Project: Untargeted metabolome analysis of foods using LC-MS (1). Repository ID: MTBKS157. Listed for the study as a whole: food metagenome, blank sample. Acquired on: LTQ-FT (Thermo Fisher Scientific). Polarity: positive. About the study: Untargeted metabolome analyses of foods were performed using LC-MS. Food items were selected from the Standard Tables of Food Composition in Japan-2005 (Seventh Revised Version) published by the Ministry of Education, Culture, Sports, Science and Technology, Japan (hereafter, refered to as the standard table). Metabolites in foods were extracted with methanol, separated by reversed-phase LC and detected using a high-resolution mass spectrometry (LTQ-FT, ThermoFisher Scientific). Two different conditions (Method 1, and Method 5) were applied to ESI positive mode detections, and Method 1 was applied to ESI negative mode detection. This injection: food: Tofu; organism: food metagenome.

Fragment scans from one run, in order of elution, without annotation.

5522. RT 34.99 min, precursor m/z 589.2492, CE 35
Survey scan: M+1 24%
weak, ≤ 10 %	545.8973	553.0071
very strong, > 70 %	295.2146

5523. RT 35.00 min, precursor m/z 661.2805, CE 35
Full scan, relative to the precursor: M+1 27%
medium, 10–30 %	249.0649	594.9309
strong, 30–70 %	323.6685	430.9938	530.2078	565.7101	567.2399	575.4144	630.4985	634.7026	642.2021	642.9485	651.9099
very strong, > 70 %	650.4476

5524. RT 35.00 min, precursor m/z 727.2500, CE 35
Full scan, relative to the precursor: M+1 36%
medium, 10–30 %	432.4874	525.4728	580.0094	627.5150	692.8080	697.9737	704.2798	713.4730	716.9124	717.7932
strong, 30–70 %	586.3738	620.2430
very strong, > 70 %	295.1910	433.1584

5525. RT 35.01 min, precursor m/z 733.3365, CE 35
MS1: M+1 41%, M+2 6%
weak, ≤ 10 %	609.2486	677.0770	720.0423
medium, 10–30 %	614.7588	653.6107	678.1224	703.7062	710.4288	711.1553	712.2137	717.4449	721.8135	722.5744
very strong, > 70 %	295.2093

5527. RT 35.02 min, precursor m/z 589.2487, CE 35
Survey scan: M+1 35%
weak, ≤ 10 %	570.2979
very strong, > 70 %	295.0786

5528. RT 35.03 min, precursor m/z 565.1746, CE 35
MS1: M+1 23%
weak, ≤ 10 %	295.1312	306.8206	498.8362
very strong, > 70 %	433.0855

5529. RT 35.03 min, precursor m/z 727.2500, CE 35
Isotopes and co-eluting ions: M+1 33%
weak, ≤ 10 %	691.3532
medium, 10–30 %	424.3770	433.1984	494.4742	592.4042	620.5367	695.5441	707.5225
strong, 30–70 %	504.7576	507.9050	700.4162
very strong, > 70 %	295.0799	585.5588	709.9849

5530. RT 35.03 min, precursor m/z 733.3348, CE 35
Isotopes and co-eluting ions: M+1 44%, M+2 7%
weak, ≤ 10 %	226.0395	583.5455	647.2901	678.1696	690.8712	695.5715	704.0438	724.7459
medium, 10–30 %	716.8978	719.4046	720.5731	723.5350
very strong, > 70 %	295.1359

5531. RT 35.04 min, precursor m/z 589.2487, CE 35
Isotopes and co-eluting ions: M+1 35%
weak, ≤ 10 %	213.0832	413.3890	427.5152	520.9789	558.2515
medium, 10–30 %	518.5488	547.0502	553.9155	562.4539	564.6418	579.3256	581.1633
strong, 30–70 %	296.0854
very strong, > 70 %	295.1535

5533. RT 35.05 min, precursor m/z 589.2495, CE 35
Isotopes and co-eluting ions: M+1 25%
very strong, > 70 %	295.0874

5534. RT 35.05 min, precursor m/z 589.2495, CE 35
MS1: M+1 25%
weak, ≤ 10 %	560.4950
medium, 10–30 %	251.1520	346.7055	530.8049	543.7245	545.4600	550.7375	557.3962	567.8822	572.4724	576.1349	581.7468
strong, 30–70 %	296.1994
very strong, > 70 %	295.1015

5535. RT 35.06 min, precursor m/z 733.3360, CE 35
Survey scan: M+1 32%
weak, ≤ 10 %	278.0384	439.2522	666.4814	693.6563	697.8713	704.0244	706.2861	722.0807	724.0502
medium, 10–30 %	721.0552
very strong, > 70 %	295.1778

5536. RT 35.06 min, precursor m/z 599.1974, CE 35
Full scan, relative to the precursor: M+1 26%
weak, ≤ 10 %	419.3091	454.7159	492.8533	555.4606	563.0555	585.0042
medium, 10–30 %	557.8654	588.6762
very strong, > 70 %	295.1901

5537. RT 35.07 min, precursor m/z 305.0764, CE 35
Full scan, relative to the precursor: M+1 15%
weak, ≤ 10 %	189.1300
medium, 10–30 %	241.1257	259.0522
strong, 30–70 %	172.0750	199.0206
very strong, > 70 %	190.0035	215.0211	287.0995

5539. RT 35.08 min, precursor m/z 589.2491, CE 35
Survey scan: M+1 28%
weak, ≤ 10 %	315.3939	442.0901	459.1051	485.0643	514.6127	545.8989	551.6829	553.1500	573.4686
medium, 10–30 %	421.3519	546.8748	557.5228
strong, 30–70 %	296.0495
very strong, > 70 %	295.2007

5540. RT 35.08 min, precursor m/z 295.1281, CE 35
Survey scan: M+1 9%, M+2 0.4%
weak, ≤ 10 %	121.0590
medium, 10–30 %	120.0098	279.0900	280.1006
very strong, > 70 %	165.9739	167.0147	168.0408

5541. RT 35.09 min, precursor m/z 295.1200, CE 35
weak, ≤ 10 %	120.0278
medium, 10–30 %	278.1414
very strong, > 70 %	165.9961

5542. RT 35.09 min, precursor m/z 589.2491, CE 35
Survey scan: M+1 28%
medium, 10–30 %	303.1687	476.9772	513.3638	519.3588	532.5465	553.9882	562.2728
strong, 30–70 %	297.2135	468.9926	514.8098	558.4684	573.3376
very strong, > 70 %	295.1833	296.1684

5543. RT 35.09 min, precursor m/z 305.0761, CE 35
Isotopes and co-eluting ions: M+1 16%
weak, ≤ 10 %	189.1320
medium, 10–30 %	199.0609	241.0641	258.9324
strong, 30–70 %	171.9785	215.0576
very strong, > 70 %	190.0292	287.0956

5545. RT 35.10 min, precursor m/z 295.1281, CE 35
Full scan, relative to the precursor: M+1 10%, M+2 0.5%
medium, 10–30 %	119.9968	121.0216	279.0621	280.0838
strong, 30–70 %	167.9933
very strong, > 70 %	166.0104	167.0104

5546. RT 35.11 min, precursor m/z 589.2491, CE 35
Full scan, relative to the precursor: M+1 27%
medium, 10–30 %	245.2446	279.2537	464.3271	468.1274	558.2465	574.3633	582.5161
strong, 30–70 %	521.0510	545.1108	546.1103	572.7607
very strong, > 70 %	295.1888	297.1031	568.4745

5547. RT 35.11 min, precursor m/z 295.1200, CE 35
weak, ≤ 10 %	278.1193
medium, 10–30 %	120.0149
very strong, > 70 %	165.9892

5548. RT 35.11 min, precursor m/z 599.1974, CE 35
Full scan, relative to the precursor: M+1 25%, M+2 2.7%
medium, 10–30 %	296.1318	492.5934	519.3036	547.4829	556.3875	565.5598	573.3199	578.7348	583.1073	589.8295
strong, 30–70 %	581.2953	588.8145	590.8685
very strong, > 70 %	295.0966

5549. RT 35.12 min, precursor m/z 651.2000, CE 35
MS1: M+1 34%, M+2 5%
medium, 10–30 %	295.2026	474.3908	582.6896	617.2967	628.3188	630.5953
strong, 30–70 %	522.1384	537.9401	579.3798	637.7731	639.7784	642.0880	643.6285
very strong, > 70 %	633.1030

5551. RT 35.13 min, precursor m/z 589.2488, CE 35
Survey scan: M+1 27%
medium, 10–30 %	392.1744
strong, 30–70 %	295.0670	296.1824	409.0470	429.2466	491.3831	516.9216	565.7487	568.7742	581.9213
very strong, > 70 %	297.3576	497.3841	570.2344	573.2879

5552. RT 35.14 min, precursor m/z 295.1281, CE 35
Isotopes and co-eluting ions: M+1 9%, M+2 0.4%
weak, ≤ 10 %	278.2097
medium, 10–30 %	119.9711	121.0344	279.1447	280.1399
strong, 30–70 %	168.0603
very strong, > 70 %	166.0118	167.0062

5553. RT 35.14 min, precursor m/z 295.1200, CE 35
medium, 10–30 %	119.9573	278.1243
very strong, > 70 %	165.9896

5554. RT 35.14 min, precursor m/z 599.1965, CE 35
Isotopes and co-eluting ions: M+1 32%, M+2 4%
medium, 10–30 %	419.9345	431.0681	436.4980	438.1426	517.7586	538.6263	562.8812	568.9438	582.3856	587.7763
strong, 30–70 %	295.1725	581.4416	589.1683
very strong, > 70 %	296.0746

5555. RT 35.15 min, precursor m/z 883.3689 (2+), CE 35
strong, 30–70 %	647.3781	697.5897	756.1621	811.0245	826.3305	865.6366	979.6314	999.6645	1051.1514	1061.0248	1158.9092	1240.4377	1352.0841
very strong, > 70 %	851.5478

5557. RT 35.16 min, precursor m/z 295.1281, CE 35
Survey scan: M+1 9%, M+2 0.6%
medium, 10–30 %	119.9287	278.1589
very strong, > 70 %	165.9810
